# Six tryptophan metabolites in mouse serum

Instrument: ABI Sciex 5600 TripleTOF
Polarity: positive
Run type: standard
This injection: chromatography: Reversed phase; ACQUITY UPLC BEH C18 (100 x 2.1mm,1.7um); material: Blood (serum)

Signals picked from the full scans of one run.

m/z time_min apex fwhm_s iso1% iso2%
130.9658 0.52 9.6e2 85 - -
84.9596 0.87 1.3e3 8 - -
63.9973 1.43 1.0e4 8 - -
81.0166 1.43 5.3e3 8 - -
80.0231 1.43 3.2e3 8 - -
61.0100 1.43 1.5e3 8 - -
101.0025 1.43 1.4e3 8 - -
79.0203 1.47 2.1e4 10 - -
178.9452 1.47 1.0e3 8 - -
141.9580 1.86 1.4e3 124 - -
415.1176 1.99 1.0e3 10 24 52
160.0753 2.03 3.4e3 10 15 -
194.1171 2.55 1.5e3 10 - -
209.0918 2.81 4.6e3 8 - -
192.0654 2.81 2.3e3 10 - -
189.0731 3.80 1.0e3 16 - -
206.0443 3.84 5.7e3 10 13 -
195.0807 4.28 9.4e3 10 9 4
190.0493 4.32 8.1e3 8 - -
305.1565 4.58 1.4e3 8 - -
349.1825 5.01 1.3e3 10 - -
162.0545 5.35 1.1e4 8 - -
206.0807 6.43 3.1e3 8 - -
228.0630 6.43 1.0e3 8 21 -
162.0548 6.65 2.4e3 8 - -
146.0594 6.78 7.8e3 8 - -
118.0648 6.78 1.5e3 10 - -
176.0703 7.25 3.2e3 8 - -
130.0646 7.25 2.1e3 8 - -
149.0446 7.30 5.6e3 8 - -
321.1309 7.30 4.2e3 10 13 -
148.0753 7.51 8.0e3 8 - -
185.1144 7.51 5.8e3 10 10 -
321.1300 7.51 1.3e3 13 - -
321.1305 7.90 1.1e3 18 - -
186.2213 7.99 1.0e3 10 14 -
170.0600 8.12 1.1e3 13 16 -
190.0862 8.55 4.6e3 8 - -
130.0651 8.55 2.4e3 8 - -
213.1095 9.97 1.9e4 10 9 -
211.1325 10.10 4.4e3 10 - -
233.1149 10.10 3.9e3 10 14 -
246.2426 10.15 5.5e3 8 13 -
226.1802 10.28 1.9e3 10 16 -
266.1725 10.28 1.5e3 8 - -
244.1908 10.28 1.2e3 10 - -
277.0410 10.40 2.3e4 10 - -
279.0378 10.40 8.6e3 10 - -
299.0230 10.40 4.1e3 10 - -
319.1606 10.49 4.4e3 16 23 -
213.1453 10.53 9.3e2 8 - -
158.9609 10.84 1.9e3 464 - -
112.9553 11.35 1.2e3 399 - -
130.9658 11.35 1.2e3 572 13 -
250.1777 11.66 4.7e3 16 17 -
228.1953 11.66 2.9e3 13 15 -
158.1535 11.66 9.7e2 10 - -
223.0630 11.96 3.7e3 13 - -
274.2738 12.04 3.1e4 10 - -
309.1306 12.17 1.1e4 8 16 -
332.2064 12.17 1.0e3 8 - -
353.1567 12.22 4.4e3 10 16 -
397.1830 12.26 6.4e3 10 17 -
245.0784 12.26 1.4e3 8 - -
441.2086 12.30 4.0e3 10 21 -
520.3379 12.35 1.7e3 28 - -
485.2339 12.35 1.4e3 16 26 -
409.1613 12.43 6.0e3 10 26 -
432.2371 12.43 2.9e3 8 30 -
526.2918 12.43 2.4e3 26 - -
387.1795 12.43 1.8e3 16 - -
544.3378 12.69 1.8e3 34 - -
520.3384 12.78 3.7e3 18 32 -
526.2915 12.82 6.0e3 18 31 -
241.1405 12.82 3.7e3 10 - -
796.5887 12.82 1.9e3 13 - -
437.1933 13.04 9.6e3 8 25 -
415.2106 13.04 9.5e3 8 28 -
502.2914 13.04 5.1e3 16 28 9
478.2913 13.04 1.9e3 13 32 -
432.2384 13.08 1.9e3 13 - -
195.1006 13.12 3.4e3 10 - -
167.0701 13.12 2.1e3 13 - -
822.0933 13.12 1.2e3 31 - -
850.5584 13.12 1.0e3 18 - -
909.5067 13.21 1.0e3 21 60 -
900.5644 13.30 1.4e3 60 - -
848.5521 13.30 1.0e3 28 - -
797.6445 13.30 1.0e3 26 - -
434.2648 13.34 2.4e3 96 - -
850.5697 13.34 1.6e3 10 - -
800.5749 13.34 1.4e3 31 - -
425.2772 13.34 1.1e3 44 - -
420.2640 13.34 1.0e3 31 - -
822.6363 13.38 1.2e3 16 - -
876.5718 13.38 1.1e3 18 - -
520.3371 13.38 9.8e2 21 - -
820.5855 13.43 2.9e3 18 - -
839.5596 13.43 2.2e3 41 - -
870.8184 13.43 1.9e3 21 - -
339.1747 13.43 1.8e3 23 - -
810.7535 13.43 1.6e3 28 - -
436.2649 13.43 1.3e3 41 - -
816.5806 13.47 2.1e3 41 - -
363.1650 13.47 1.3e3 34 - -
756.5477 13.47 1.0e3 39 - -
889.5232 13.47 9.5e2 28 - -
753.5562 13.47 9.4e2 62 - -
760.5830 13.51 1.1e5 101 51 13
782.5648 13.51 1.0e4 111 - -
508.3685 13.51 2.0e3 16 - -
874.5792 13.51 1.5e3 67 - -
802.5822 13.51 1.4e3 23 - -
802.5547 13.51 1.2e3 26 - -
817.0661 13.51 1.1e3 39 - -
821.5918 13.56 2.9e3 23 - -
815.5589 13.56 2.9e3 119 - -
877.5740 13.56 2.2e3 41 - -
817.5718 13.56 2.0e3 31 - -
805.5746 13.56 1.8e3 13 - -
809.0212 13.56 1.5e3 23 72 -
720.5903 13.56 1.2e3 26 - -
826.0594 13.56 9.8e2 16 - -
478.3279 13.60 2.6e3 96 - -
838.6226 13.60 1.9e3 23 - -
750.6003 13.60 1.4e3 16 - -
748.5752 13.60 1.3e3 21 - -
784.5813 13.64 9.5e3 106 - -
786.6600 13.64 3.8e3 16 - -
848.6154 13.64 2.3e3 16 - -
813.5538 13.64 2.0e3 26 - -
801.5478 13.64 1.8e3 28 - -
522.3535 13.64 1.7e3 21 - -
745.5874 13.64 1.4e3 8 - -
759.6273 13.64 1.4e3 21 - -
833.0823 13.64 1.1e3 57 - -
796.0733 13.64 1.0e3 41 - -
524.3696 13.69 6.0e3 23 30 -
821.6114 13.69 4.1e3 13 - -
763.5922 13.69 3.3e3 80 - -
793.5577 13.69 2.1e3 41 - -
799.6726 13.69 1.8e3 26 - -
768.5836 13.69 1.4e3 62 - -
777.5617 13.69 1.2e3 49 - -
786.0840 13.69 1.1e3 16 - -
900.5728 13.69 1.1e3 31 - -
818.0715 13.69 9.9e2 31 - -
506.3593 13.73 9.1e3 360 35 -
795.6039 13.73 5.9e3 67 - -
783.5679 13.73 5.2e3 91 - -
838.5602 13.73 2.4e3 31 92 -
820.8791 13.73 2.0e3 26 - -
745.5568 13.73 2.0e3 26 - -
425.2808 13.73 1.6e3 34 - -
769.5898 13.73 1.6e3 34 - -
397.3323 13.73 1.5e3 36 - -
126.9606 13.73 1.2e3 109 - -
850.5499 13.73 1.1e3 34 - -
399.7718 13.73 1.1e3 16 - -
339.1604 13.73 9.4e2 18 - -
750.5399 13.73 9.1e2 18 - -
870.8205 13.77 3.1e3 109 - -
398.2242 13.77 2.9e3 8 - -
819.5984 13.77 2.2e3 28 - -
841.5754 13.77 1.6e3 26 - -
829.5636 13.77 1.3e3 34 101 -
421.7630 13.81 4.5e3 355 - -
776.5580 13.81 1.9e3 47 - -
809.0796 13.81 1.8e3 39 - -
834.0852 13.81 1.5e3 21 - -
433.2645 13.81 1.3e3 18 - -
860.5554 13.81 1.2e3 34 - -
577.5121 13.81 1.1e3 26 - -
831.0767 13.81 1.1e3 47 - -
384.3207 13.81 9.6e2 23 - -
796.6109 13.86 7.0e3 44 - -
785.5863 13.86 4.8e3 83 - -
433.7635 13.86 4.3e3 350 - -
819.8619 13.86 3.0e3 26 - -
802.0536 13.86 2.0e3 26 64 -
825.5575 13.86 1.9e3 18 - -
833.6538 13.86 1.9e3 23 - -
821.8860 13.86 1.6e3 16 - -
479.3319 13.86 1.6e3 57 - -
745.5900 13.86 1.1e3 31 - -
797.0852 13.86 1.1e3 16 - -
794.5539 13.86 1.1e3 26 - -
794.6029 13.90 7.2e3 96 - -
818.5882 13.90 4.0e3 62 - -
792.5516 13.90 3.7e3 104 - -
775.6013 13.90 3.6e3 80 - -
808.0230 13.90 3.4e3 23 - -
768.5494 13.90 3.1e3 28 59 -
801.6113 13.90 2.3e3 13 - -
802.6017 13.90 1.9e3 18 - -
420.2673 13.90 1.8e3 39 - -
808.0819 13.90 1.5e3 10 - -
603.5298 13.90 1.2e3 41 - -
728.5578 13.90 1.0e3 31 - -
827.5666 13.94 3.8e3 36 57 -
